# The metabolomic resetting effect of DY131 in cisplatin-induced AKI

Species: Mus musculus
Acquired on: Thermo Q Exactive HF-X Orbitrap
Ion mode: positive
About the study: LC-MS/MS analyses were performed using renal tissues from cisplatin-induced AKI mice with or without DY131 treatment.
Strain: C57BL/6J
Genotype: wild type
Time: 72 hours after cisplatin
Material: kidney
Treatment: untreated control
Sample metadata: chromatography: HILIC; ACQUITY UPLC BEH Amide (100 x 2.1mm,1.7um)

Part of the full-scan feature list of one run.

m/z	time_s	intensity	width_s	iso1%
102.1	182	4.0e5	16	-
336.1	182	4.8e6	4	-
352.2	182	1.4e6	4	-
137.0	184	7.9e8	6	5
273.1	184	1.2e7	5	11
250.1	184	5.6e6	6	8
178.1	184	5.0e6	6	12
175.0	184	2.1e6	6	-
110.0	184	1.6e6	5	-
224.0	184	1.4e6	4	-
295.1	184	1.4e6	4	-
119.0	184	1.2e6	8	-
200.1	184	6.6e5	7	-
114.1	185	5.7e7	6	4
159.0	185	5.4e6	6	15
404.1	185	5.1e6	6	19
136.6	185	2.4e6	5	-
266.9	185	9.3e5	7	-
94.0	185	5.5e5	7	-
268.1	186	3.3e8	7	11
272.1	186	1.2e6	9	-
136.1	187	1.0e8	8	-
719.1	188	4.8e5	6	-
715.1	189	1.5e6	7	-
177.1	189	4.3e5	10	-
128.1	189	3.6e6	15	-
713.1	189	1.8e6	7	-
711.1	189	1.6e6	7	-
717.1	189	9.6e5	6	-
709.1	189	8.7e5	6	-
102.1	189	4.6e5	19	-
113.0	189	4.0e5	5	-
320.1	192	1.2e6	4	-
188.1	192	4.9e5	6	-
198.0	193	6.6e5	9	21
331.2	194	2.9e6	5	17
122.1	195	5.9e5	5	-
101.1	198	3.7e5	21	-
472.3	199	1.7e6	4	35
145.0	199	6.4e5	26	-
122.1	199	6.2e5	12	-
454.4	199	4.1e5	5	-
703.6	200	2.1e7	6	41
701.6	200	9.5e6	6	43
128.1	200	4.1e6	10	7
226.1	200	1.6e6	5	11
222.1	200	1.5e6	22	10
165.1	200	1.3e6	22	-
112.1	200	1.2e6	5	-
206.1	200	5.1e5	22	12
123.1	200	5.9e6	26	-
448.3	200	5.4e6	5	30
84.1	200	5.0e5	102	-
426.4	201	6.6e6	4	27
181.0	201	4.0e6	22	8
428.4	201	3.5e6	5	26
358.2	201	3.6e5	5	-
175.1	202	1.4e6	4	-
317.2	202	5.4e5	5	-
424.3	203	6.5e6	4	25
813.7	203	4.7e6	5	50
811.7	203	4.3e6	5	51
130.1	203	9.3e5	5	-
809.6	203	7.7e5	5	52
799.7	203	4.1e5	5	40
400.3	204	6.8e6	4	24
785.6	204	2.1e6	5	49
198.1	204	3.7e5	5	-
164.1	205	2.7e6	5	-
398.3	205	1.7e6	5	26
422.3	205	4.9e5	5	-
166.1	206	9.1e5	5	-
759.6	206	5.0e5	5	-
757.6	206	4.4e5	5	-
731.6	207	9.8e5	5	52
190.0	207	8.9e5	5	-
396.3	207	6.0e5	4	-
729.6	207	5.8e5	4	-
196.1	207	4.4e5	5	-
703.6	209	7.2e7	5	43
184.1	209	5.6e6	5	5
372.3	209	9.8e5	5	22
725.6	209	7.3e5	5	42
391.8	209	4.8e5	4	-
723.5	209	4.3e5	5	40
370.3	209	4.2e5	5	-
99.0	209	3.7e5	10	-
701.6	210	3.4e7	5	44
689.6	210	1.3e6	5	41
125.1	210	3.9e5	25	-
160.1	210	1.1e6	4	-
675.5	210	8.0e5	5	40
860.6	210	4.6e5	5	43
142.0	211	3.9e6	5	-
124.0	211	8.4e5	5	-
368.3	211	5.9e5	5	-
183.0	211	4.5e5	4	-
568.3	212	2.3e7	5	34
506.4	212	6.7e5	4	-
590.3	212	4.9e5	4	-
